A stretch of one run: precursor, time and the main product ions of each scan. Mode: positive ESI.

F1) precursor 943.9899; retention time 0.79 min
198.103|4 / 480.478|10 / 482.974|6 / 530.991|8 / 550.604|5 / 678.887|4 / 753.012|4 / 791.954|9 / 870.546|4 / 943.996|100

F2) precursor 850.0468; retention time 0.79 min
175.986|5 / 176.998|6 / 228.920|5 / 229.926|6 / 245.934|5 / 247.910|5 / 319.924|5 / 324.850|5 / 324.931|5 / 349.957|5 / 410.989|5 / 431.929|5 / 431.963|5 / 451.988|5 / 543.972|9 / 563.983|7 / 568.937|6 / 675.982|18 / 693.963|6 / 695.934|11 / 804.607|5 / 807.691|7 / 807.871|8 / 807.914|16 / 808.001|100 / 808.984|18 / 810.021|14 / 850.049|56

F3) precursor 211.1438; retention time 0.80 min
86.101|68 / 154.073|31 / 167.153|42 / 183.153|100

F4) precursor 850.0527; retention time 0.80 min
175.984|4 / 212.909|6 / 225.884|6 / 225.948|7 / 227.930|4 / 230.927|4 / 238.953|4 / 244.917|4 / 245.937|6 / 248.878|5 / 250.889|4 / 277.927|4 / 278.976|4 / 292.937|5 / 300.955|4 / 340.927|4 / 521.948|4 / 653.308|4 / 655.995|5 / 675.884|4 / 675.975|10 / 695.974|4 / 807.806|6 / 807.884|10 / 808.000|100 / 809.017|17 / 850.055|50

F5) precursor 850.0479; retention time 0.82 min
299.920|7 / 317.938|5 / 329.976|5 / 348.987|5 / 563.967|5 / 584.003|8 / 656.000|6 / 675.981|22 / 676.986|4 / 694.003|5 / 768.509|4 / 807.993|100 / 809.007|19 / 809.992|5 / 850.044|44

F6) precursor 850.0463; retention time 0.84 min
299.925|10 / 319.924|4 / 451.954|7 / 523.950|5 / 543.943|5 / 543.984|5 / 563.944|8 / 635.971|4 / 655.970|6 / 675.976|10 / 676.019|5 / 695.993|10 / 807.862|7 / 808.000|100 / 808.994|19 / 810.024|8 / 850.056|30

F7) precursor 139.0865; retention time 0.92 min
121.075|19 / 139.090|100

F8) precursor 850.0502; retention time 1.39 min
237.942|4 / 297.938|4 / 319.937|6 / 320.915|5 / 337.946|5 / 348.971|6 / 431.945|5 / 532.016|5 / 543.971|7 / 583.996|5 / 675.988|13 / 807.795|8 / 807.901|18 / 807.999|100 / 808.873|6 / 809.005|26

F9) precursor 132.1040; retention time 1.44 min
86.096|20 / 132.102|100

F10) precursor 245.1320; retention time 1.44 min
152.108|21 / 245.133|100

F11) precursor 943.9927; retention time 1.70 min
146.838|3 / 239.162|15 / 252.145|14 / 267.103|11 / 357.911|11 / 401.130|14 / 414.986|10 / 415.239|13 / 519.126|11 / 529.181|5 / 534.904|7 / 536.952|15 / 573.103|10 / 585.196|10 / 610.387|9 / 620.928|12 / 695.959|7 / 713.921|13 / 892.772|9 / 944.005|100

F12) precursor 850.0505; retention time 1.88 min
236.968|7 / 248.925|4 / 319.941|4 / 339.952|5 / 523.939|5 / 635.991|7 / 675.982|8 / 808.003|100 / 809.014|13 / 850.048|45

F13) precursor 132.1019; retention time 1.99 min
86.095|41 / 132.105|100

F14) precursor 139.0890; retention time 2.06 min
98.953|3 / 109.070|14 / 121.083|25 / 139.088|100

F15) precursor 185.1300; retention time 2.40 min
102.041|16 / 139.985|13 / 140.081|8 / 158.123|11 / 163.116|5 / 179.975|10 / 185.134|100

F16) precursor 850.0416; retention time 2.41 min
245.940|5 / 299.932|4 / 523.976|6 / 543.951|5 / 563.962|7 / 676.004|9 / 808.007|100 / 809.012|17 / 850.046|35

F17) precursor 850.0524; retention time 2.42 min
154.992|4 / 233.131|6 / 238.963|4 / 245.932|5 / 297.932|5 / 299.938|8 / 328.956|5 / 339.901|4 / 543.963|5 / 563.961|6 / 583.961|4 / 635.868|5 / 675.959|13 / 676.001|10 / 808.002|100 / 809.003|21 / 850.049|41

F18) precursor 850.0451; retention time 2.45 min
221.933|4 / 227.927|4 / 245.938|7 / 299.925|6 / 319.928|6 / 359.951|5 / 411.925|5 / 523.942|5 / 543.962|10 / 563.974|4 / 643.282|5 / 675.970|14 / 677.972|7 / 695.951|5 / 807.876|5 / 807.998|100 / 808.921|8 / 808.998|17 / 810.013|5 / 850.046|44

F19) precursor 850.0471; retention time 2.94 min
173.993|4 / 236.960|7 / 245.931|5 / 248.898|5 / 250.909|4 / 299.935|7 / 317.943|4 / 451.948|4 / 543.960|8 / 655.944|6 / 675.971|15 / 807.820|5 / 808.001|100 / 808.935|5 / 809.004|12 / 850.054|58

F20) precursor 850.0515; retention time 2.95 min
236.962|6 / 339.934|4 / 388.985|6 / 391.932|4 / 451.946|6 / 583.972|5 / 655.968|7 / 675.972|11 / 807.856|8 / 808.003|100 / 809.014|23 / 810.021|7 / 850.055|43

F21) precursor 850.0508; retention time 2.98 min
225.934|5 / 227.927|4 / 245.942|7 / 248.923|6 / 249.879|5 / 269.935|4 / 318.916|4 / 341.960|4 / 411.851|4 / 451.957|6 / 470.237|5 / 483.965|4 / 543.949|7 / 563.936|4 / 655.977|5 / 675.988|26 / 807.824|5 / 808.000|100 / 808.861|5 / 808.970|15 / 809.018|14 / 850.050|70

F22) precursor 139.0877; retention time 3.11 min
109.074|14 / 115.889|3 / 121.077|30 / 139.089|100

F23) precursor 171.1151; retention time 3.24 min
97.066|13 / 144.102|19 / 150.014|24 / 154.124|14 / 162.004|16 / 171.112|100

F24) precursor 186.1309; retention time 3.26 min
112.105|19 / 131.956|20 / 157.121|19 / 159.074|20 / 163.101|24 / 163.119|19 / 181.951|12 / 186.134|100

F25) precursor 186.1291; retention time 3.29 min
86.101|25 / 128.094|16 / 163.118|77 / 167.042|21 / 175.061|18 / 180.010|15 / 186.130|100

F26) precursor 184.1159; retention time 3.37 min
81.072|32 / 99.067|25 / 101.947|10 / 126.055|30 / 137.965|17 / 141.962|18 / 143.994|5 / 159.968|62 / 161.102|51 / 162.077|27 / 163.108|23 / 165.096|19 / 181.133|31 / 184.119|100

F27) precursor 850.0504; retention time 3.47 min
175.991|5 / 270.966|4 / 276.977|4 / 360.919|6 / 451.953|5 / 543.960|4 / 563.992|5 / 675.980|8 / 807.740|4 / 807.998|100 / 808.940|7 / 809.011|10 / 850.044|44

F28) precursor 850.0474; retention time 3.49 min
214.873|5 / 227.892|6 / 245.939|8 / 353.026|4 / 411.950|7 / 431.937|6 / 469.963|4 / 484.911|5 / 543.919|7 / 543.955|7 / 563.967|5 / 656.009|4 / 658.798|4 / 675.975|14 / 807.612|4 / 807.883|7 / 807.997|100 / 809.015|32 / 850.049|61

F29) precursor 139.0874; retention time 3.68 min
138.055|22 / 139.065|25 / 139.084|100

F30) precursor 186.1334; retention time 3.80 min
75.028|16 / 102.090|16 / 127.097|21 / 128.982|17 / 163.008|19 / 163.094|13 / 163.114|100 / 168.105|20 / 172.050|11 / 181.125|22 / 181.954|18 / 182.127|15 / 186.131|77

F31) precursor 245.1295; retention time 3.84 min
98.057|24 / 120.088|83 / 176.027|100 / 217.141|97

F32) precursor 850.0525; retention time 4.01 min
247.938|5 / 248.917|5 / 451.980|4 / 452.949|4 / 543.964|7 / 655.990|5 / 676.002|5 / 807.819|5 / 807.998|100 / 809.013|21 / 850.043|52

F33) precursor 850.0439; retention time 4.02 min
187.944|5 / 227.934|4 / 245.938|5 / 317.937|6 / 328.965|5 / 471.973|5 / 482.026|4 / 543.962|11 / 563.924|4 / 583.965|5 / 635.981|7 / 655.979|4 / 675.952|8 / 695.967|5 / 807.799|6 / 807.999|100 / 808.998|14 / 850.039|49

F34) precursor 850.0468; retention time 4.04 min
221.954|5 / 227.926|6 / 228.921|6 / 236.965|7 / 245.938|4 / 276.960|4 / 299.895|4 / 322.747|5 / 365.090|4 / 431.840|5 / 447.017|6 / 520.592|4 / 543.891|4 / 543.969|6 / 544.003|5 / 563.973|6 / 564.867|5 / 635.976|5 / 655.962|5 / 671.066|4 / 675.983|12 / 696.002|6 / 807.663|5 / 807.892|10 / 808.000|100 / 808.989|16 / 809.022|21 / 850.042|35

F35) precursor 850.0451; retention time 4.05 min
167.064|5 / 220.971|6 / 228.912|6 / 232.923|6 / 244.894|6 / 246.922|6 / 247.941|8 / 271.096|5 / 289.944|8 / 298.908|7 / 299.945|6 / 317.811|6 / 319.936|13 / 344.928|7 / 359.959|11 / 411.972|8 / 433.911|7 / 451.979|9 / 452.935|6 / 460.992|6 / 563.966|6 / 583.991|6 / 675.975|19 / 676.990|8 / 807.915|23 / 807.995|100 / 809.006|25 / 850.042|62

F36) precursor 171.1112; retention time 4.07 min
107.089|76 / 114.086|100 / 144.080|49

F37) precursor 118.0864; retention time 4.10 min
118.069|35 / 118.088|100 / 118.274|11 / 118.418|5

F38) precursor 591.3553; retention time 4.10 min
91.053|5 / 233.132|16 / 234.148|5 / 278.192|100 / 279.193|21

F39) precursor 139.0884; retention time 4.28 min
93.069|14 / 121.070|12 / 139.087|100

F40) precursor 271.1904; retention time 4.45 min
136.850|6 / 211.139|15 / 212.150|10 / 213.105|8 / 241.980|5 / 269.082|13 / 271.187|100

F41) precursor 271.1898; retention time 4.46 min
169.089|16 / 186.076|12 / 196.017|14 / 211.149|29 / 212.157|15 / 232.102|10 / 239.001|13 / 253.118|14 / 253.221|13 / 260.880|12 / 271.192|100

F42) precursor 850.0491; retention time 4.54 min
167.197|5 / 174.004|5 / 219.110|7 / 236.952|8 / 247.925|4 / 319.937|5 / 359.926|7 / 360.945|5 / 451.950|5 / 543.909|4 / 543.963|5 / 546.961|4 / 563.965|6 / 655.970|4 / 675.972|9 / 807.861|5 / 807.908|10 / 808.005|100 / 808.999|20 / 850.053|60

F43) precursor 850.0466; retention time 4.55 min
257.953|5 / 315.941|5 / 319.941|4 / 360.929|4 / 371.171|4 / 441.996|5 / 451.963|4 / 523.954|7 / 543.955|7 / 583.973|5 / 655.957|9 / 675.972|9 / 694.010|4 / 696.993|5 / 807.985|100 / 809.016|28 / 810.008|5 / 850.047|49

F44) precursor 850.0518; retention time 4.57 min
165.074|6 / 175.989|4 / 241.926|5 / 245.931|8 / 251.077|6 / 276.969|4 / 299.929|9 / 319.937|4 / 321.204|5 / 411.930|5 / 429.235|5 / 431.945|4 / 451.952|5 / 543.939|6 / 563.969|5 / 583.966|6 / 604.245|5 / 675.991|16 / 676.954|5 / 807.804|6 / 807.998|100 / 809.003|20 / 850.060|21

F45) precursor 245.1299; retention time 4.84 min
187.008|80 / 189.120|100 / 203.047|72

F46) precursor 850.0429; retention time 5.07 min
122.053|6 / 236.933|5 / 245.928|5 / 248.924|4 / 259.942|5 / 269.942|6 / 319.933|4 / 321.958|5 / 433.940|4 / 451.925|7 / 451.971|8 / 472.958|6 / 563.968|6 / 655.986|5 / 656.969|7 / 675.957|5 / 676.000|12 / 807.813|6 / 807.912|13 / 808.006|100 / 808.992|12 / 850.046|47

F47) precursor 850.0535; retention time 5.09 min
245.939|10 / 247.938|4 / 250.931|6 / 269.934|4 / 276.963|7 / 299.930|5 / 318.934|4 / 319.931|10 / 320.921|6 / 330.100|4 / 339.957|5 / 469.937|4 / 541.889|4 / 543.954|8 / 563.969|8 / 564.959|4 / 584.970|4 / 592.035|4 / 675.939|5 / 675.975|5 / 693.949|5 / 720.951|4 / 728.666|5 / 807.867|9 / 807.998|100 / 808.878|4 / 809.011|25

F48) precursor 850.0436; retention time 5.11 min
175.991|5 / 227.927|6 / 236.960|5 / 245.929|10 / 246.925|4 / 267.094|5 / 299.924|6 / 319.930|10 / 349.987|6 / 359.913|5 / 430.935|6 / 439.967|5 / 472.932|5 / 490.999|7 / 523.953|9 / 543.959|10 / 561.102|5 / 563.971|6 / 568.969|6 / 655.973|9 / 675.880|5 / 675.962|13 / 695.992|6 / 807.888|7 / 808.002|100 / 808.925|8 / 808.984|14 / 809.022|15

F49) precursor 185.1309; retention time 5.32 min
157.125|17 / 179.001|14 / 185.128|100

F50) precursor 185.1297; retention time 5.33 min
135.077|7 / 156.118|20 / 161.967|9 / 168.053|4 / 185.128|100

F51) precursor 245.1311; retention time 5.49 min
124.088|16 / 245.132|100

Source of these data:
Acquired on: maXis
Run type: blank
Study: Staphylococcus healthy skin isolates
